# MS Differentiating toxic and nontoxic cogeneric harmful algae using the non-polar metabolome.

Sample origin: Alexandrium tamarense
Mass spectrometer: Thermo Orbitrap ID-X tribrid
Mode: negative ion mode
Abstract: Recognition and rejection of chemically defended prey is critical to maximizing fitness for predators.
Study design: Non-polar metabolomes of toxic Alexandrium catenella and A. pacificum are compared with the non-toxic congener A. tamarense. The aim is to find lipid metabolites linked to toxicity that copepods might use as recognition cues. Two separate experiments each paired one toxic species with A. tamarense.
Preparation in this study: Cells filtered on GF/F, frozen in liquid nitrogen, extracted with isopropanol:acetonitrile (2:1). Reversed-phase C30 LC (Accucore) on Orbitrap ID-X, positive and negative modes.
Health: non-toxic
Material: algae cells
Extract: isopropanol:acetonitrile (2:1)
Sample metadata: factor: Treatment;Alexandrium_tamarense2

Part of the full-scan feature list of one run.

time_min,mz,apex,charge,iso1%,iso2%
5.72,845.588,1.3e5,1,57,-
5.72,869.628,1.3e5,-,-,-
5.73,717.615,2.0e5,1,46,-
5.73,1677.082,1.9e5,1,53,-
5.73,767.571,1.5e5,1,43,-
5.73,833.594,1.4e5,1,55,-
5.73,248.961,1.3e5,-,-,-
5.74,1626.063,2.3e5,1,114,71
5.74,1601.052,1.7e5,-,-,-
5.74,891.578,1.5e5,1,60,-
5.74,1673.918,1.4e5,-,-,-
5.75,1832.050,2.4e5,1,100,80
5.75,723.484,1.9e5,1,47,-
5.75,1898.089,1.8e5,1,50,-
5.75,173.436,1.6e5,-,-,-
5.75,773.499,1.5e5,1,33,-
5.76,848.348,3.4e5,1,41,-
5.76,976.512,2.8e5,1,33,-
5.76,1672.915,1.3e5,-,-,-
5.77,1000.529,2.3e5,1,85,-
5.78,973.512,7.2e5,1,64,38
5.78,705.579,7.2e5,1,47,15
5.78,1119.515,2.1e5,1,90,-
5.78,1991.072,1.2e5,1,88,41
5.79,1897.087,1.5e5,-,-,-
5.79,1671.140,1.5e5,-,-,-
5.80,1549.084,1.7e5,1,143,-
5.80,778.560,1.4e5,1,51,-
5.82,678.529,3.1e5,1,50,-
5.82,1670.137,1.2e5,-,-,-
5.83,724.519,4.0e5,1,48,-
5.83,988.709,2.6e5,1,64,-
5.84,715.532,2.1e5,1,44,-
5.84,799.582,1.7e5,1,44,-
5.84,1121.698,1.5e5,-,-,-
5.84,600.512,1.5e5,1,48,40
5.84,825.604,1.4e5,1,48,-
5.85,749.499,5.7e5,1,52,-
5.85,789.565,4.7e5,1,51,12
5.85,749.605,3.3e5,1,58,-
5.85,967.509,2.0e5,1,72,-
5.85,748.503,1.6e5,-,-,-
5.86,1576.047,3.0e5,1,109,102
5.86,1284.004,1.5e5,1,74,-
5.86,750.550,1.3e5,-,-,-
5.87,775.621,2.4e5,1,76,-
5.87,551.517,1.6e5,-,-,-
5.87,1257.008,1.3e5,-,-,-
5.87,921.503,1.2e5,-,-,-
5.87,680.515,7.7e5,-,-,-
5.87,1258.005,4.0e5,1,93,38
5.87,637.504,2.4e5,1,46,-
5.87,1662.872,2.3e5,1,108,-
5.87,672.534,1.3e5,1,52,-
5.88,1013.550,1.5e5,1,81,-
5.89,1018.530,7.8e5,1,79,31
5.89,1123.710,2.6e5,1,71,27
5.89,777.600,1.9e5,1,51,-
5.89,627.476,1.4e5,1,45,-
5.89,897.662,1.3e5,1,65,-
5.90,997.678,1.8e5,1,60,-
5.90,156.981,1.4e5,-,-,-
5.91,838.307,7.4e5,1,38,10
5.91,159.975,2.8e5,-,-,-
5.91,699.568,1.7e5,1,45,-
5.91,907.667,1.3e5,1,63,-
5.92,830.592,7.2e5,1,49,13
5.92,1346.749,1.5e5,1,70,31
5.92,1011.571,1.2e5,-,-,-
5.93,707.527,4.5e5,1,48,12
5.93,355.019,1.4e5,-,-,-
5.94,1033.666,3.2e5,1,79,29
5.94,883.523,1.8e5,1,55,-
5.94,706.531,1.4e5,-,-,-
5.95,986.707,1.8e5,1,54,-
5.96,664.633,2.0e5,-,-,-
5.96,323.013,1.4e5,-,-,-
5.97,1382.750,1.6e5,1,92,60
5.97,709.562,1.5e5,1,44,-
5.97,1353.831,1.3e5,1,63,-
5.99,1255.702,4.9e5,1,74,27
5.99,373.010,1.6e5,-,-,-
5.99,627.346,1.4e5,1,33,-
5.99,817.657,4.1e5,1,65,18
5.99,679.552,1.6e5,1,39,-
6.00,1073.698,1.3e5,1,55,-
6.01,633.619,7.6e5,1,44,-
6.01,663.629,4.3e5,-,-,-
6.01,647.634,2.4e5,1,52,-
6.01,1047.694,1.4e5,1,63,-
6.01,627.848,1.3e5,-,-,-
6.02,667.515,2.9e5,1,37,-
6.02,731.528,2.1e5,1,55,-
6.02,823.646,1.8e5,-,-,-
6.02,291.008,1.4e5,-,-,-
6.03,995.576,1.7e5,1,82,-
6.03,843.672,1.4e5,1,58,-
6.04,716.552,3.8e5,-,-,-
6.04,785.536,3.2e5,1,61,-
6.05,721.672,1.4e5,-,-,-
6.08,719.594,5.2e5,1,44,10
6.09,1147.713,6.3e5,1,63,30
6.09,455.014,1.3e5,-,-,-
6.09,749.605,1.2e5,-,-,-
6.12,248.961,3.8e5,-,-,-
6.12,654.500,2.7e5,-,-,-
6.12,791.616,2.5e5,1,58,-
6.12,873.662,2.0e5,1,74,-
6.12,749.499,2.0e5,-,-,-
6.12,883.667,6.2e5,1,57,17
6.12,693.531,5.5e5,1,43,10
6.13,629.547,4.7e5,1,43,-
6.13,566.551,3.1e5,1,33,-
6.13,638.553,2.6e5,1,45,51
6.13,723.484,2.0e5,-,-,-
6.13,670.563,2.0e5,1,52,-
6.14,1180.118,3.4e5,1,81,36
6.14,899.677,2.0e5,1,55,-
6.14,961.699,1.2e5,1,59,63
6.14,966.567,1.2e5,-,-,-
6.15,898.579,3.5e5,1,43,-
6.16,1579.131,2.4e5,1,124,94
6.17,1431.879,1.2e5,1,109,-
6.18,1014.572,5.0e5,1,46,-
6.18,1576.131,1.2e5,1,146,-
6.19,723.535,4.8e5,1,53,-
6.19,677.545,4.0e5,1,43,-
6.19,1396.765,2.6e5,1,63,37
6.19,599.528,2.3e5,1,32,31
6.19,1079.558,2.3e5,1,73,27
6.19,686.549,1.8e5,1,43,-
6.19,733.708,1.5e5,1,43,-
6.19,706.531,1.5e5,-,-,-
6.20,707.527,5.1e5,1,49,-
6.20,764.566,4.1e5,1,52,-
6.20,771.615,4.0e5,1,60,-
6.20,810.556,3.3e5,1,56,-
6.20,1334.749,2.2e5,1,92,-
6.20,1057.613,1.9e5,1,82,-
6.20,341.004,1.5e5,-,-,-
6.21,775.515,1.4e5,1,44,-
6.22,926.537,1.4e5,1,83,-
6.22,925.534,1.3e5,-,-,-
6.23,1011.715,1.5e5,1,63,-
6.24,959.699,2.3e5,1,70,-
6.24,1321.329,2.3e5,1,129,-
6.25,935.518,4.7e5,1,75,21
6.25,1047.681,1.9e5,1,70,-
6.25,695.547,1.2e5,-,-,-
6.26,715.646,1.6e5,1,56,-
6.26,825.662,1.6e5,1,48,-
6.26,715.532,1.3e5,1,47,-
6.27,996.676,3.0e5,1,67,30
6.27,881.508,1.4e5,1,80,-
6.27,828.657,1.4e5,1,85,-
6.28,692.340,2.1e5,1,32,-
6.31,1101.468,2.9e5,1,108,52
6.31,797.630,1.6e5,-,-,-
6.32,992.488,7.5e5,1,36,-
6.32,980.462,1.7e5,-,-,-
6.32,783.559,1.6e5,1,57,-
6.33,1656.030,7.6e5,1,109,90
6.33,977.462,2.6e5,1,64,63
6.33,827.514,2.3e5,1,73,-
6.33,173.436,1.8e5,-,-,-
6.33,824.534,1.7e5,-,-,-
6.34,825.531,5.8e5,1,54,15
6.34,791.616,3.0e5,1,55,22
6.34,713.536,2.9e5,1,48,-
6.34,1411.072,1.5e5,1,45,-
6.35,756.547,4.5e5,-,-,-
6.35,731.528,2.2e5,1,55,-
6.35,509.459,1.8e5,1,45,-
6.35,1123.713,1.3e5,1,112,-
6.36,1151.741,1.2e5,1,67,-
6.37,819.672,1.4e5,-,-,-
6.37,813.598,1.3e5,1,55,-
6.38,818.592,5.0e5,1,50,12
6.38,1281.831,4.9e5,1,80,28
6.38,1147.746,3.6e5,1,83,39
6.38,851.641,1.7e5,1,52,-
6.39,1348.766,1.3e5,1,83,-
6.42,170.833,1.9e5,-,-,-
6.42,1108.817,1.4e5,1,72,-
6.43,773.630,6.3e5,1,55,-
6.43,815.626,5.3e5,1,57,16
6.43,293.176,4.4e5,-,-,-
6.43,1141.685,3.5e5,1,72,21
6.43,1071.715,1.9e5,1,84,-
6.43,1033.438,1.7e5,1,83,-
6.43,565.556,1.7e5,-,-,-
6.43,1254.793,1.5e5,1,56,-
6.43,1031.439,1.5e5,-,-,-
6.43,168.836,1.5e5,-,-,-
6.43,172.830,1.4e5,-,-,-
6.43,987.715,1.3e5,1,82,-
6.44,833.652,7.9e5,1,53,15
6.44,1025.586,2.6e5,1,79,-
6.44,677.645,2.6e5,1,61,-
6.44,1094.801,1.5e5,1,78,-
